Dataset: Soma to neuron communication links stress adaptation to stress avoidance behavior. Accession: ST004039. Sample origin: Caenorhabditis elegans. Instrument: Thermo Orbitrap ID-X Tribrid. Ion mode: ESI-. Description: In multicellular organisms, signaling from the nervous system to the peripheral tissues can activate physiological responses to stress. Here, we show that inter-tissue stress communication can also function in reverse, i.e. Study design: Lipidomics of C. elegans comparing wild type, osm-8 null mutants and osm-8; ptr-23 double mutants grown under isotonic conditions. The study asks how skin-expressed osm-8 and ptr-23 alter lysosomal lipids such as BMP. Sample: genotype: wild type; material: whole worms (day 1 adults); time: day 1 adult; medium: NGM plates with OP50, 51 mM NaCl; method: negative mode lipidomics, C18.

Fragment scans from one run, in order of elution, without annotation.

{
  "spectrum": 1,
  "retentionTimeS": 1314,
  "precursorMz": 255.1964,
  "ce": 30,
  "Mz": [255.1628, 255.2043, 255.2328],
  "I": [7, 27, 1000]
}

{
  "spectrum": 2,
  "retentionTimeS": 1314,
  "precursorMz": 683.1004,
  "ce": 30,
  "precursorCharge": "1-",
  "Mz": [93.4660, 162.6493, 176.6923, 212.4073, 336.0153, 573.8484],
  "I": [781, 739, 1000, 776, 779, 887]
}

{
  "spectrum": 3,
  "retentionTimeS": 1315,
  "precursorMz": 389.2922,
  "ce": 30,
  "Mz": [59.0139],
  "I": [1000]
}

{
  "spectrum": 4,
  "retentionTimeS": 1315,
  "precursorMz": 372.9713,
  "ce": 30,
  "Mz": [59.0137, 61.9883, 143.9917, 165.8922],
  "I": [122, 1000, 248, 88]
}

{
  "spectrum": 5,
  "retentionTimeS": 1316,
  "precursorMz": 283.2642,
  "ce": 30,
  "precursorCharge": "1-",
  "Mz": [283.1827, 283.1981, 283.2643, 283.3467],
  "I": [7, 5, 1000, 8]
}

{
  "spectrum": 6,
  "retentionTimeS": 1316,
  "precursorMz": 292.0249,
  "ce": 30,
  "Mz": [59.0139, 61.9882, 90.0448, 193.1607, 239.7338, 248.2030, 284.9045],
  "I": [301, 1000, 88, 164, 100, 426, 94]
}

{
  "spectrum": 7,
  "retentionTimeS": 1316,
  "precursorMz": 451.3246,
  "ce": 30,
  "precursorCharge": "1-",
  "Mz": [57.2420, 58.3365, 61.5943, 83.5632, 121.0293, 158.1837],
  "I": [166, 144, 140, 142, 1000, 134]
}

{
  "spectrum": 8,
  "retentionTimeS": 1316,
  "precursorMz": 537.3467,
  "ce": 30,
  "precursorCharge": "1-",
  "Mz": [59.0138, 89.8893, 118.8379, 132.9899, 133.1745, 245.9679, 477.3232],
  "I": [965, 480, 638, 558, 529, 630, 1000]
}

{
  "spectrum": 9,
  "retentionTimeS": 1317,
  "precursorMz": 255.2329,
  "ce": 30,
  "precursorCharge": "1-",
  "Mz": [255.1619, 255.2329, 255.3033],
  "I": [7, 1000, 7]
}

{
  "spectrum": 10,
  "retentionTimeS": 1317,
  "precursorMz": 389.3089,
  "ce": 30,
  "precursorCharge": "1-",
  "Mz": [59.0138],
  "I": [1000]
}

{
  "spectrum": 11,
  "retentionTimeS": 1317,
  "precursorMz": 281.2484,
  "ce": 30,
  "Mz": [116.9723, 281.2486],
  "I": [6, 1000]
}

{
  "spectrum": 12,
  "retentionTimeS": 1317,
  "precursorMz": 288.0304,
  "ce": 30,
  "Mz": [59.0139, 185.9624, 203.9729, 227.9732, 228.9807],
  "I": [1000, 56, 114, 151, 39]
}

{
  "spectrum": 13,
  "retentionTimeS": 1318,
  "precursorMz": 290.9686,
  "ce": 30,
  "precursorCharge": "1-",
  "Mz": [59.0138, 61.9884, 184.9545, 244.9760],
  "I": [64, 1000, 35, 21]
}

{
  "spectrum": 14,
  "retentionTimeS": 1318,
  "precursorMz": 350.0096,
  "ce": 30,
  "Mz": [59.0139, 65.2302, 107.6576, 121.0295, 125.2386, 186.7755, 295.4782],
  "I": [548, 164, 174, 1000, 176, 212, 178]
}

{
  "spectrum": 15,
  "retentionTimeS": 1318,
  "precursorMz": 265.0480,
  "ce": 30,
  "Mz": [54.2198, 121.0292],
  "I": [137, 1000]
}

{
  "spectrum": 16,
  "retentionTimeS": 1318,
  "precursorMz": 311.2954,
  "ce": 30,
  "Mz": [83.0253, 98.0248, 223.2072, 239.1920, 267.1955, 309.6967, 311.2979],
  "I": [325, 215, 638, 195, 296, 175, 1000]
}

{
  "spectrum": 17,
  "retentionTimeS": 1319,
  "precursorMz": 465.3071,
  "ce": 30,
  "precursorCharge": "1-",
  "Mz": [54.8903, 59.0137, 61.1313, 61.2961, 117.2220, 137.2999, 142.0427, 294.4688, 405.2867],
  "I": [138, 1000, 154, 140, 126, 131, 129, 147, 507]
}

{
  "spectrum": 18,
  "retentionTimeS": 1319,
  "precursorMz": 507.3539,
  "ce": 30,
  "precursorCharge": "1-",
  "Mz": [59.0137, 74.3278, 177.7447, 211.3968, 224.2970, 396.8441, 447.3350],
  "I": [1000, 185, 181, 206, 193, 210, 233]
}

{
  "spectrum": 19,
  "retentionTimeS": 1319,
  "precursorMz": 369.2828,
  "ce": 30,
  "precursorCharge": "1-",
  "Mz": [59.0138, 99.0088, 266.2857, 369.2847],
  "I": [258, 235, 185, 1000]
}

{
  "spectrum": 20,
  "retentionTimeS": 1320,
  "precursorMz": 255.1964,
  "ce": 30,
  "Mz": [255.2043, 255.2329],
  "I": [29, 1000]
}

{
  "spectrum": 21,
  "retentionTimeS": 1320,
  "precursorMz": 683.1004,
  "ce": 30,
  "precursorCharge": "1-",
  "Mz": [208.6595, 603.5941, 634.7255],
  "I": [910, 902, 1000]
}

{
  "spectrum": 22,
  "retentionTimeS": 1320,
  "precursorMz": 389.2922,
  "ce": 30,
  "Mz": [59.0138],
  "I": [1000]
}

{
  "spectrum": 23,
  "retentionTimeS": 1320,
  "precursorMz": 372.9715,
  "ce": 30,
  "Mz": [59.0139, 60.0158, 61.9883, 118.1218, 143.9924],
  "I": [184, 143, 1000, 129, 278]
}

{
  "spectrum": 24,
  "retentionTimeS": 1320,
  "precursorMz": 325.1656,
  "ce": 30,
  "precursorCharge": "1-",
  "Mz": [71.4306, 119.7169, 150.0560, 251.3780, 325.1690],
  "I": [455, 524, 499, 570, 1000]
}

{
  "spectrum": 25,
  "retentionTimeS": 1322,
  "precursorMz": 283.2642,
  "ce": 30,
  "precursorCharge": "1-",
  "Mz": [283.2643, 283.3292, 283.3469],
  "I": [1000, 5, 8]
}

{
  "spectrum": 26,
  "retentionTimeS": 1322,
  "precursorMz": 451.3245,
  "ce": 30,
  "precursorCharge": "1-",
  "Mz": [67.2310, 69.3062, 74.9718, 76.5648, 107.3015, 121.0294, 181.2735, 244.8524, 350.4717],
  "I": [118, 110, 102, 97, 99, 1000, 120, 106, 104]
}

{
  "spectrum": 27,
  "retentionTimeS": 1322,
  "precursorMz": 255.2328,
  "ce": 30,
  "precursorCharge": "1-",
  "Mz": [255.1619, 255.2039, 255.2328, 255.3036],
  "I": [7, 29, 1000, 8]
}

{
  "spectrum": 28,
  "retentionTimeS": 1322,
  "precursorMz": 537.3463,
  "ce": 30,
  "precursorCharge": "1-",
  "Mz": [59.0139, 153.8931, 156.1875, 160.1700, 319.7214, 415.2471, 477.3293],
  "I": [1000, 419, 352, 407, 430, 412, 515]
}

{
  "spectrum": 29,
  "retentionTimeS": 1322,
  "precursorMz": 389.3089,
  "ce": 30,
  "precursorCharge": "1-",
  "Mz": [59.0139],
  "I": [1000]
}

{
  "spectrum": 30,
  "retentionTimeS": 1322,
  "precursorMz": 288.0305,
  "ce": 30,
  "Mz": [59.0138, 185.9626, 203.9731, 227.9731, 228.9805],
  "I": [1000, 65, 106, 159, 39]
}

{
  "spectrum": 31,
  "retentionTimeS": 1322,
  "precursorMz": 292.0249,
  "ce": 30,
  "Mz": [59.0139, 61.9882, 71.0217, 193.1591, 248.2027],
  "I": [418, 1000, 145, 208, 419]
}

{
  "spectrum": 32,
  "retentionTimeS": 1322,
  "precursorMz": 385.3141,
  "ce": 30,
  "Mz": [63.9686, 136.9491, 181.1704, 267.9390, 369.2851, 385.3131],
  "I": [334, 420, 358, 355, 1000, 656]
}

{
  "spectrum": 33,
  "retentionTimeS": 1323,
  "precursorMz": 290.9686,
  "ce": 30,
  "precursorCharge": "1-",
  "Mz": [59.0138, 61.9884, 184.9548, 244.9756],
  "I": [65, 1000, 38, 22]
}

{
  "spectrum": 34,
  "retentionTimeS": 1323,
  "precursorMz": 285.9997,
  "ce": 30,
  "Mz": [59.0138, 203.9047, 225.9783],
  "I": [1000, 111, 125]
}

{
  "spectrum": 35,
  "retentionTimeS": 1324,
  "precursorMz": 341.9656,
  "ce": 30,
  "Mz": [61.9883, 68.9958, 90.7413, 111.3504, 112.9854, 121.8156, 135.8063],
  "I": [223, 154, 79, 85, 1000, 77, 91]
}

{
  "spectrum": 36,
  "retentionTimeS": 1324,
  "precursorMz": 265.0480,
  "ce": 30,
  "Mz": [60.0723, 121.0295, 229.9644],
  "I": [132, 1000, 127]
}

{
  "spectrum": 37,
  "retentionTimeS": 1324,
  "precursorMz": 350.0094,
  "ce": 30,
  "Mz": [50.0729, 59.0138, 121.0294, 124.1133],
  "I": [199, 410, 1000, 194]
}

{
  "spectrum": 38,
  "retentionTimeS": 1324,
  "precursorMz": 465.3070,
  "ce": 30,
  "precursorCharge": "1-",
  "Mz": [59.0138, 110.9848, 405.2865, 432.9665],
  "I": [1000, 111, 287, 123]
}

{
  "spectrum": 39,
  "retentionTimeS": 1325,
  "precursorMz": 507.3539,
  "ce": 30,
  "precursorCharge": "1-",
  "Mz": [59.0138, 89.1217, 100.0720, 269.1741, 352.2257, 423.2454, 499.0110],
  "I": [1000, 195, 232, 275, 199, 232, 210]
}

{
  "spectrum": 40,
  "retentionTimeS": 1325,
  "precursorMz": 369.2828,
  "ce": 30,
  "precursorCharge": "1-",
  "Mz": [59.0140, 63.0505, 99.0086, 141.0173, 150.9625, 264.9022, 272.0871, 362.9163, 369.2827],
  "I": [383, 207, 328, 253, 169, 157, 162, 161, 1000]
}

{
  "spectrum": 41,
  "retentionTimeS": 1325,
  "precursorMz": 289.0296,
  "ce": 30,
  "Mz": [59.0138, 60.0172, 61.9883, 186.9637, 203.9738, 204.9748, 228.9754, 229.9844],
  "I": [1000, 122, 55, 37, 49, 107, 121, 30]
}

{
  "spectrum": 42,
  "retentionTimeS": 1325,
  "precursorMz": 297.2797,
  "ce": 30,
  "Mz": [121.0294, 297.2819],
  "I": [584, 1000]
}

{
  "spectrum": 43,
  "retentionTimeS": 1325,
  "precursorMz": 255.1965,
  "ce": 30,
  "Mz": [255.2042, 255.2329],
  "I": [29, 1000]
}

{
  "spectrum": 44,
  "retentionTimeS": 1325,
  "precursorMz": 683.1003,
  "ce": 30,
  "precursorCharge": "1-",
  "Mz": [127.4664, 245.0965, 401.3049, 417.2761],
  "I": [766, 794, 1000, 859]
}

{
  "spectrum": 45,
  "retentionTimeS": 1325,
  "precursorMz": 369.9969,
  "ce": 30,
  "Mz": [59.0139, 96.0629, 141.0174, 249.7189, 287.9940],
  "I": [1000, 263, 426, 297, 341]
}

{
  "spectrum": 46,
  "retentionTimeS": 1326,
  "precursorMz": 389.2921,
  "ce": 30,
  "Mz": [59.0139],
  "I": [1000]
}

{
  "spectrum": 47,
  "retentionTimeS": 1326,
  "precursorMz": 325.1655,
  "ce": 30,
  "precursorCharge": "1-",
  "Mz": [285.9371, 321.9160],
  "I": [870, 1000]
}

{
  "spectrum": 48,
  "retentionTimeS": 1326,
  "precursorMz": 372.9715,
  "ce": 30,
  "Mz": [61.9882, 103.4332, 111.0010, 133.4262, 143.9916],
  "I": [1000, 154, 149, 136, 399]
}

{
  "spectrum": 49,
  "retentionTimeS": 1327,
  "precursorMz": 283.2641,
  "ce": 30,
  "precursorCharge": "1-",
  "Mz": [283.1829, 283.2642, 283.3465],
  "I": [6, 1000, 7]
}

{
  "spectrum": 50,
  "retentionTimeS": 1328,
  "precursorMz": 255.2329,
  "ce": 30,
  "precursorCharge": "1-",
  "Mz": [255.1617, 255.2329, 255.3035],
  "I": [6, 1000, 7]
}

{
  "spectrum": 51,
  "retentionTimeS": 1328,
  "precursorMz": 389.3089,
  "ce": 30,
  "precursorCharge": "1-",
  "Mz": [59.0138],
  "I": [1000]
}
